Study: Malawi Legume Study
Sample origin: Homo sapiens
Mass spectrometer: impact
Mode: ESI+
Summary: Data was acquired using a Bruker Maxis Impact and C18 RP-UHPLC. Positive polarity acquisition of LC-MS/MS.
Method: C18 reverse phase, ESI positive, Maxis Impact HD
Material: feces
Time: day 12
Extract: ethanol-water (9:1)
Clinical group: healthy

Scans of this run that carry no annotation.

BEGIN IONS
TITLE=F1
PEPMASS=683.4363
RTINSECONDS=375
80.946 8
135.104 8
198.919 8
256.009 8
262.089 8
360.884 9
391.190 8
427.813 12
479.722 9
539.524 13
652.899 10
655.559 10
680.476 9
683.437 100
END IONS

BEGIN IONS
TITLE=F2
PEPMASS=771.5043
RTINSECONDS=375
95.088 61
204.074 93
259.075 64
313.928 55
315.172 77
361.704 100
419.231 82
455.848 68
550.592 61
555.150 68
600.999 59
685.346 64
685.385 66
769.355 59
END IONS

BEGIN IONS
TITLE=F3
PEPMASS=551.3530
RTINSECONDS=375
98.879 13
155.088 7
156.080 8
168.003 7
208.128 7
215.087 7
242.297 9
246.984 7
317.079 8
331.172 8
385.125 7
402.287 9
406.423 8
551.353 100
END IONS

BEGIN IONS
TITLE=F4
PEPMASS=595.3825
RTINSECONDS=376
139.035 4
158.971 6
165.166 5
184.094 5
213.068 6
265.027 7
266.007 5
332.945 5
372.948 5
415.226 6
509.272 6
519.507 6
550.999 7
595.386 100
END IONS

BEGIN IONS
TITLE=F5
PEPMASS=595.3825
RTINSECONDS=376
111.116 3
203.058 3
206.984 4
221.135 4
231.045 3
291.998 3
332.094 2
346.187 3
399.026 3
449.210 3
510.275 4
526.368 3
593.204 3
595.380 100
END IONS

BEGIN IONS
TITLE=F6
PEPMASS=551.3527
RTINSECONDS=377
136.008 6
184.077 5
207.998 5
265.251 4
298.345 10
300.052 4
317.137 7
325.083 5
332.659 5
339.223 6
350.847 5
365.961 4
372.211 5
551.356 100
END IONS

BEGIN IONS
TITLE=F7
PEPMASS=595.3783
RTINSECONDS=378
159.136 5
208.962 5
332.181 6
332.923 7
348.166 5
403.409 5
411.435 7
420.742 6
427.984 5
447.547 5
495.882 8
510.279 5
528.214 6
595.378 100
END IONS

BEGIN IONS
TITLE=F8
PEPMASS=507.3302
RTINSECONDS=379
147.118 3
225.996 5
287.260 3
306.899 5
339.223 8
339.288 3
369.344 4
374.911 4
381.182 5
402.122 5
427.399 4
462.494 3
485.765 3
507.329 100
END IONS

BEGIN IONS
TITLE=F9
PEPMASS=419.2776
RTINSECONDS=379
125.038 4
136.011 3
159.040 4
197.022 4
321.219 4
324.917 3
340.223 10
357.204 4
357.234 14
358.239 5
359.232 3
393.134 4
398.257 4
419.275 100
END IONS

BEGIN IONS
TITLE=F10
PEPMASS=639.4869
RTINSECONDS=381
135.122 3
321.211 14
322.212 5
337.099 5
339.182 5
339.222 100
340.229 23
357.186 4
357.234 73
358.238 35
375.243 35
376.246 14
486.290 4
639.485 71
END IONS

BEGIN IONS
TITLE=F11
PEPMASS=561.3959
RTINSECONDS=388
189.953 9
253.950 9
263.114 10
334.883 11
337.106 7
339.219 8
419.025 8
423.240 8
471.957 7
476.288 8
479.778 7
495.753 11
543.036 8
561.393 100
END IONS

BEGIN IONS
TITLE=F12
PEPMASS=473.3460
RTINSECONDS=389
159.118 7
233.180 8
244.293 8
297.047 8
320.844 8
321.036 8
332.673 7
348.101 6
394.962 9
411.098 7
419.234 7
438.272 7
440.089 7
473.344 100
END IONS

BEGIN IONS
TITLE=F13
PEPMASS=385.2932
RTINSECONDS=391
140.073 6
163.151 6
201.123 6
213.120 6
320.883 6
325.334 5
339.006 5
341.652 6
350.019 6
355.217 10
362.233 5
383.249 6
383.277 7
385.295 100
END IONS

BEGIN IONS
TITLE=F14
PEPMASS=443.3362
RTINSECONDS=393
112.067 8
135.112 6
175.153 9
203.177 11
295.247 6
301.248 9
329.286 7
411.108 9
423.356 6
424.030 6
424.370 11
441.208 7
441.369 16
443.334 100
END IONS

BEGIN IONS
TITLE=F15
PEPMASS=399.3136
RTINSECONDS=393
154.949 7
176.989 7
199.070 7
204.972 7
236.859 7
283.254 8
313.204 7
336.017 13
339.129 7
356.983 9
376.996 7
378.004 14
381.242 7
399.310 100
END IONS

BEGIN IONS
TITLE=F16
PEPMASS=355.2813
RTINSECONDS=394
106.070 8
155.994 10
189.102 7
193.039 7
195.000 7
222.939 9
232.973 8
297.966 10
306.109 9
311.160 8
331.311 17
349.320 8
353.300 7
355.282 100
END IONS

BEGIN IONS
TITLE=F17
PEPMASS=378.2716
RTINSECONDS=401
95.046 25
131.980 24
149.014 38
172.952 23
175.029 27
207.102 25
237.123 28
328.828 26
336.262 31
336.997 21
347.213 28
355.217 34
359.241 25
378.266 100
END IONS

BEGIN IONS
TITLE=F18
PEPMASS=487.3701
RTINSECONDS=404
85.100 22
134.993 26
173.047 30
194.985 22
210.922 23
313.276 100
344.325 23
396.845 23
418.730 28
439.516 31
441.059 24
449.292 24
449.532 25
485.284 27
END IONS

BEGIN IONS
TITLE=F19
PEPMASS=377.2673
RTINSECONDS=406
126.955 6
171.013 4
177.115 5
181.189 4
184.074 4
207.127 6
214.119 5
227.177 3
262.967 6
315.186 4
337.220 4
357.005 4
375.761 5
377.268 100
END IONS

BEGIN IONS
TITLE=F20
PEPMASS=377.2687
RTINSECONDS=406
121.101 9
147.119 8
154.899 10
167.020 9
195.122 17
263.973 11
275.211 11
282.929 12
318.036 12
335.191 15
348.236 12
375.244 15
375.292 14
377.268 100
END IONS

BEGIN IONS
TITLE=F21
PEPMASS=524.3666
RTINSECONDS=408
106.051 15
126.002 4
166.937 4
173.018 5
184.075 100
185.073 7
188.104 6
204.183 4
258.916 6
319.226 5
327.188 4
341.303 19
421.277 5
508.296 6
END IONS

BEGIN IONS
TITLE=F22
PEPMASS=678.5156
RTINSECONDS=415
239.237 16
268.267 14
282.283 9
393.758 8
438.286 7
502.399 10
536.545 14
537.486 100
537.544 9
538.497 80
539.504 18
547.369 10
608.127 8
678.509 15
END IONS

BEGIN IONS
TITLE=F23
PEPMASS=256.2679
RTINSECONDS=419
82.942 14
107.087 5
111.074 7
115.076 9
125.070 8
125.130 5
135.007 5
135.116 12
139.110 7
162.119 9
185.154 5
207.054 5
213.179 5
256.265 100
END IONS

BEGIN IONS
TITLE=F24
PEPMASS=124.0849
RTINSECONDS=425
84.959 14
110.956 5
124.087 100
END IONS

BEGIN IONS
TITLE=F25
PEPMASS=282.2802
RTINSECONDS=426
81.070 13
83.084 11
89.062 8
97.061 8
107.093 11
109.101 13
111.115 13
128.111 12
153.130 16
241.136 12
247.247 18
261.269 9
265.257 16
282.282 100
END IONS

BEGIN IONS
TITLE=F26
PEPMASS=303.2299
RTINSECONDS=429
135.109 8
180.948 5
199.046 6
220.090 5
221.154 6
235.105 7
280.318 5
283.106 5
303.228 100
END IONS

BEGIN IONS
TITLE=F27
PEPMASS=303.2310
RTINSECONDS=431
109.104 7
151.146 5
154.945 10
180.093 6
184.072 11
223.131 8
243.236 7
258.143 5
291.682 7
300.178 6
301.212 6
303.228 100
END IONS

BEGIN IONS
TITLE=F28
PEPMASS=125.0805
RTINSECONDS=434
102.970 55
116.969 68
125.084 100
END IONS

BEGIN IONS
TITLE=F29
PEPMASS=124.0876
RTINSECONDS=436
116.969 4
124.087 100
END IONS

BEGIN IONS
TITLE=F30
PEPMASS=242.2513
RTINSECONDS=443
81.071 72
86.058 56
88.076 50
110.104 100
END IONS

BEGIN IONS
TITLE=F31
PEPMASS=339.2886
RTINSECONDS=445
106.962 12
162.998 6
185.162 7
221.124 8
223.214 8
233.224 7
281.065 6
303.131 7
321.314 7
335.944 6
337.107 100
337.198 6
337.270 7
339.285 74
END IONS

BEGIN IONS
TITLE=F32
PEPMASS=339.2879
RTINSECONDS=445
80.952 9
83.051 7
101.095 7
113.061 6
213.186 9
256.121 10
277.139 6
291.017 10
315.849 6
321.207 8
323.127 7
337.105 77
337.267 10
339.286 100
END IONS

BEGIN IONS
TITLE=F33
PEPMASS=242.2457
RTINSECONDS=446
114.955 44
125.065 100
198.003 86
224.088 78
234.905 44
END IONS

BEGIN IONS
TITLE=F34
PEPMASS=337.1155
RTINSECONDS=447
80.951 38
247.237 33
296.330 25
315.880 28
331.217 100
335.089 56
335.232 36
END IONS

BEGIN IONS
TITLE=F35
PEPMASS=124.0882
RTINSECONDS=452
84.046 3
107.059 4
124.088 100
END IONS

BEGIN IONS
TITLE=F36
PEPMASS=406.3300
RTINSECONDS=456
144.080 7
153.069 14
155.142 10
164.923 10
239.048 9
290.069 7
339.222 21
340.215 10
347.341 7
357.220 8
360.325 21
366.276 9
391.349 7
406.333 100
END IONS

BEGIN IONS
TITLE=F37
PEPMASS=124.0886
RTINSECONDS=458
84.053 13
117.102 8
124.087 100
END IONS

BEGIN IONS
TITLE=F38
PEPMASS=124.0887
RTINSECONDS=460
115.969 6
116.972 5
124.087 100
END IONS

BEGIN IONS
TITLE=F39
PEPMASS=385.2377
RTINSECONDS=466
84.079 7
111.119 8
123.114 7
133.099 8
135.123 10
205.087 8
247.123 7
263.216 6
275.283 7
338.359 8
362.886 6
383.174 5
383.290 6
385.241 100
END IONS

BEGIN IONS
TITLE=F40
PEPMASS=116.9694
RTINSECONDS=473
74.937 60
75.054 29
75.934 30
76.930 23
92.949 100
104.940 18
END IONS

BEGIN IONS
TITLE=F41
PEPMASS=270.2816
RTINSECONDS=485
107.060 4
137.097 3
184.888 3
200.077 5
230.920 2
236.133 3
268.760 3
270.282 100
END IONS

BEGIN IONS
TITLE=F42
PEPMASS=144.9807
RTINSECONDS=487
85.039 20
121.967 100
131.961 11
END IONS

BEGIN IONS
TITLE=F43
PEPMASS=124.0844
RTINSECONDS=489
82.047 2
83.042 2
83.062 5
97.078 3
116.972 4
124.087 100
END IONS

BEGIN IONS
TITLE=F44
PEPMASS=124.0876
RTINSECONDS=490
115.964 3
116.973 1
124.087 100
END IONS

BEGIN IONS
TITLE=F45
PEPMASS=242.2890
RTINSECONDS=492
85.098 14
97.058 9
228.900 6
242.288 100
END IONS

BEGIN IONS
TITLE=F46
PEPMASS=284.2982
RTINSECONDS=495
85.104 9
97.100 5
111.081 7
126.128 8
153.125 7
172.088 6
199.028 6
201.031 6
212.877 6
233.900 9
246.903 5
252.917 7
261.897 12
284.298 100
END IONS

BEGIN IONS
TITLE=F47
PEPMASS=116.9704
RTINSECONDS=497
74.934 95
92.947 100
116.971 100
END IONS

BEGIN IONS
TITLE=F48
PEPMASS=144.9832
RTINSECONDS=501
86.060 7
102.067 4
104.045 6
120.955 6
121.965 100
123.963 5
137.986 5
144.982 26
END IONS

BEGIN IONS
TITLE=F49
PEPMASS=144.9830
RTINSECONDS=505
104.044 4
118.969 3
121.967 100
123.942 3
123.964 11
131.969 6
132.964 3
144.982 41
END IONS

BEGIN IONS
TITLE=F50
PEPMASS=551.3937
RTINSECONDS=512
81.033 38
184.897 92
255.164 42
282.282 35
284.816 55
298.346 100
324.809 34
384.734 51
384.842 38
402.755 31
407.207 34
531.347 44
547.628 61
548.607 35
END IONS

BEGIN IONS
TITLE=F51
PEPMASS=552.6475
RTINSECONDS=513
80.945 5
190.904 7
219.014 4
280.306 4
282.280 7
284.810 5
298.351 9
337.857 4
342.772 10
347.791 4
549.367 6
550.367 4
550.631 100
551.027 5
END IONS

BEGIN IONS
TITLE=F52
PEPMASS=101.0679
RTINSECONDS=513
93.997 6
98.008 32
101.072 100
END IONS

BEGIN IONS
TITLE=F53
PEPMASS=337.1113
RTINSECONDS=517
128.103 88
141.068 80
242.849 80
319.251 92
335.171 100
335.320 84
END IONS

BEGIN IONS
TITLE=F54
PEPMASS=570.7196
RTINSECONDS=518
90.978 7
117.092 7
135.066 11
233.027 11
285.815 8
291.220 16
386.748 7
432.741 7
437.039 8
447.716 11
467.851 10
498.141 7
537.575 8
570.722 100
END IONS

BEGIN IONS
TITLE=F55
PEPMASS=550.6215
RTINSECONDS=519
117.091 8
125.099 3
166.053 3
184.897 3
285.820 4
298.352 8
299.350 11
342.777 3
385.751 3
484.950 3
533.482 3
535.529 3
546.626 3
550.629 100
END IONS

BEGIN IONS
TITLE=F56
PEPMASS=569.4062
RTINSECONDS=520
90.978 43
184.890 100
203.127 32
216.929 43
252.273 30
255.156 39
268.819 50
282.277 54
284.811 89
311.325 54
345.231 34
400.208 37
485.179 56
565.906 49
END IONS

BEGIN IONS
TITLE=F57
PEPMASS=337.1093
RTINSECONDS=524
123.091 4
155.106 4
163.902 6
216.112 4
237.885 5
252.880 6
268.961 5
316.142 6
318.072 5
322.329 4
337.105 100
END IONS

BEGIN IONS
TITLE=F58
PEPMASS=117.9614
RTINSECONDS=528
94.944 23
112.953 29
115.975 36
117.961 100
END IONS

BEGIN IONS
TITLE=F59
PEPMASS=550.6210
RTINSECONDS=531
90.977 2
216.925 6
218.909 3
242.845 3
298.345 7
300.354 2
307.969 2
343.786 2
344.748 2
364.798 3
384.740 4
397.377 2
548.031 2
550.629 100
END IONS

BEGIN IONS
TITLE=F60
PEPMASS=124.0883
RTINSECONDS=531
74.938 1
83.059 1
84.063 1
107.060 1
115.962 1
124.087 100
END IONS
